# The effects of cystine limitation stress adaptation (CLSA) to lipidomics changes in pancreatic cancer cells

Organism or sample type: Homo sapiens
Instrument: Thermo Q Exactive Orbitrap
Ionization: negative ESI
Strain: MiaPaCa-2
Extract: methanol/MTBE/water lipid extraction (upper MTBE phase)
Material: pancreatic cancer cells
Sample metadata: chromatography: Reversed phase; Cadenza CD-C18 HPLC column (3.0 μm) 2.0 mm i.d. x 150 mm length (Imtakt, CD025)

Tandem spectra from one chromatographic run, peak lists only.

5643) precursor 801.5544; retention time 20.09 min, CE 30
78.9595 41
112.9182 11
152.9966 100
156.9169 13
180.0852 11
227.9848 11
246.1282 11
267.1756 10
279.2325 15
281.2493 37
282.2528 13
295.2642 85
296.2679 51
720.8648 11

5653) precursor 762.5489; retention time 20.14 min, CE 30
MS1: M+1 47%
78.9594 6
140.0130 6
253.2174 83
255.2330 23
256.2368 6
269.2483 7
281.2477 18
283.2430 18
295.2641 38
296.2679 25
327.2332 26
329.2493 100
450.2990 10
452.3142 10

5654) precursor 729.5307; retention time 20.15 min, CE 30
67.9867 6
120.8723 6
140.1824 6
174.0145 6
240.8068 7
267.2334 8
269.2488 28
270.2514 21
279.2329 100
280.2362 85
281.2487 25
472.7251 6
607.2344 6
713.2581 8

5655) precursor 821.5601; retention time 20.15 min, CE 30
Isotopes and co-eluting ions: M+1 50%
61.9882 100
223.0023 4
241.0121 15
255.2330 35
281.2477 9
403.2617 30
821.5587 9

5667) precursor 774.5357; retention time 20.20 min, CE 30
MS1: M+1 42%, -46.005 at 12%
78.9594 40
96.9707 8
152.9967 76
255.2324 9
267.2328 17
269.2486 100
281.2487 35
283.2643 44
295.2645 7
405.2415 19
419.2564 9
423.2535 9
437.2681 4
687.5042 3

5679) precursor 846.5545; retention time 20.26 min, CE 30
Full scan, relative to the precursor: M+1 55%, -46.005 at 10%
112.9867 100
255.2332 3

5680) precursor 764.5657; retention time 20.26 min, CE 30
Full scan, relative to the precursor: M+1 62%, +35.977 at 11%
253.2173 6
254.2207 5
285.2594 10
303.2335 5
329.2489 100
434.3053 8
452.3155 13

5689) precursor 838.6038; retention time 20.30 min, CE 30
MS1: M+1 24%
78.9595 15
152.9968 26
283.2643 61
305.2491 4
331.2646 100
332.2680 8
419.2569 12
437.2683 10
446.3055 3
464.3155 4

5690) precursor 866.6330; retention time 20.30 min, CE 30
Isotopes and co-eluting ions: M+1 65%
331.2645 100
332.2676 4
474.3347 5
492.3466 8

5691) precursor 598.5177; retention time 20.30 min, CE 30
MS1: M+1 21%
61.9882 100
70.9758 3
170.1694 4
430.9135 4

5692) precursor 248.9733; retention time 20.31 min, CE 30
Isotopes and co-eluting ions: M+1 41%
103.9212 1
204.9814 1
228.9903 1
248.9734 100

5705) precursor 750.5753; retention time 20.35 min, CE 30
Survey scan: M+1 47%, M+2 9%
227.2021 4
241.2177 100
255.2332 21
301.2173 7
305.2489 19
329.2489 6
448.3204 4
466.3307 8

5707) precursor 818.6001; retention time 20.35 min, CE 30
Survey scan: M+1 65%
112.9867 10
168.0441 5
269.2486 87
281.2487 100
282.2520 5
309.2801 19
329.2489 23

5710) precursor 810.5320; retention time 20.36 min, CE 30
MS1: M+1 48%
281.2487 100
282.2521 3

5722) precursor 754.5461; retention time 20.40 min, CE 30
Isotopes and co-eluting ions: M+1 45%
140.0127 8
196.0388 3
255.2328 13
269.2487 40
281.2487 5
305.2488 100
306.2520 12
307.2543 3
319.2646 13

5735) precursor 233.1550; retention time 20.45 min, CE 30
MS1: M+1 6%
83.0507 1
233.1550 100

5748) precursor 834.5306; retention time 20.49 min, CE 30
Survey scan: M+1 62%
140.0128 8
196.0386 3
259.2429 10
279.2331 9
280.2362 8
281.2389 7
283.2643 57
303.2332 100
304.2366 6
480.3099 5

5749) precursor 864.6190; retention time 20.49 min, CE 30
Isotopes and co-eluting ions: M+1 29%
78.9593 7
152.9965 14
227.8192 4
229.1963 19
283.2433 76
283.2640 6
303.2331 5
312.2986 4
327.2332 100
328.2363 5
405.2774 7
476.3507 18
494.3624 49
639.0920 4

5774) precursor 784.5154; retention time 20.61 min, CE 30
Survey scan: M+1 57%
140.0128 5
196.0387 4
253.2176 7
255.2331 36
281.2487 100

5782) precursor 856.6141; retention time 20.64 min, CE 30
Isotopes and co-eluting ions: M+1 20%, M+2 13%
74.1072 3
78.9591 4
224.0696 6
227.7912 4
255.2332 100
279.2333 39
281.2485 47
305.2492 13
307.2643 38
309.2799 5
333.2802 89
610.3576 5
742.0286 4
794.8851 4

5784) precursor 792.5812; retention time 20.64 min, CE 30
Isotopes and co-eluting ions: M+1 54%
140.0128 3
168.0439 3
241.2175 3
255.2332 67
269.2486 100
283.2643 21
329.2489 27
480.3096 4

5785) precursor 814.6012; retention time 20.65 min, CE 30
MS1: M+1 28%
78.9593 9
152.9966 22
281.2485 78
305.2488 100
306.2519 3
309.2803 32
445.2729 6
448.3215 4
466.3307 12
490.3310 4

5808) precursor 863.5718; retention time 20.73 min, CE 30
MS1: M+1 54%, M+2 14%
78.9593 18
152.9967 34
223.0018 24
241.0123 88
255.2331 16
259.0225 8
281.2487 92
283.2643 100
297.0383 15
309.2802 16
419.2573 28
579.2953 5
581.3109 20
863.5714 31

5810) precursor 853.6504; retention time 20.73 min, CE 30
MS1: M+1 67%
78.9594 40
168.0439 100
331.2646 4
793.6264 69
794.6276 5

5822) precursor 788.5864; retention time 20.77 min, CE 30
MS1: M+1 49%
78.9594 6
152.9967 9
255.2332 31
281.2487 100
282.2521 3
283.2642 11
309.2802 6
464.3154 8

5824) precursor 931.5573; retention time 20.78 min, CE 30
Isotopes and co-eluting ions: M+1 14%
78.9595 8
152.9966 28
223.0016 11
241.0122 68
260.0803 6
281.2486 69
283.2645 81
297.0379 9
417.2418 10
419.2566 38
581.3113 21
842.3366 7
863.5703 100
864.5712 7

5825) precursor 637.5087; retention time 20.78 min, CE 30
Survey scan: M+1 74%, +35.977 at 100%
62.0088 63
70.9520 61
190.8357 63
219.9981 84
228.1635 100
288.3317 62
309.8628 63
452.2422 67
508.1501 65
620.3749 77

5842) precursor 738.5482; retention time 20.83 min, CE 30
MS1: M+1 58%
69.9404 9
259.2434 10
303.2332 100
305.2486 37
434.3053 6
452.3149 20
474.8297 4
723.0060 3

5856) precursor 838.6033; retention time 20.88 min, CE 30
78.9593 21
115.9216 29
152.9967 33
223.0017 7
241.0121 43
242.0162 11
255.2332 51
256.2368 27
259.2428 12
283.2646 63
284.2676 34
303.2333 100
419.2580 19
582.3140 11

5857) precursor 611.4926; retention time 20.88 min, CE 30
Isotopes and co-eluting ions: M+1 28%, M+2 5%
99.8698 90
107.9395 78
113.1254 84
136.1596 85
161.1498 82
161.9024 83
182.9802 98
201.1866 94
227.9302 86
257.9547 89
331.4088 100
509.8832 96
583.4042 94
587.9943 90
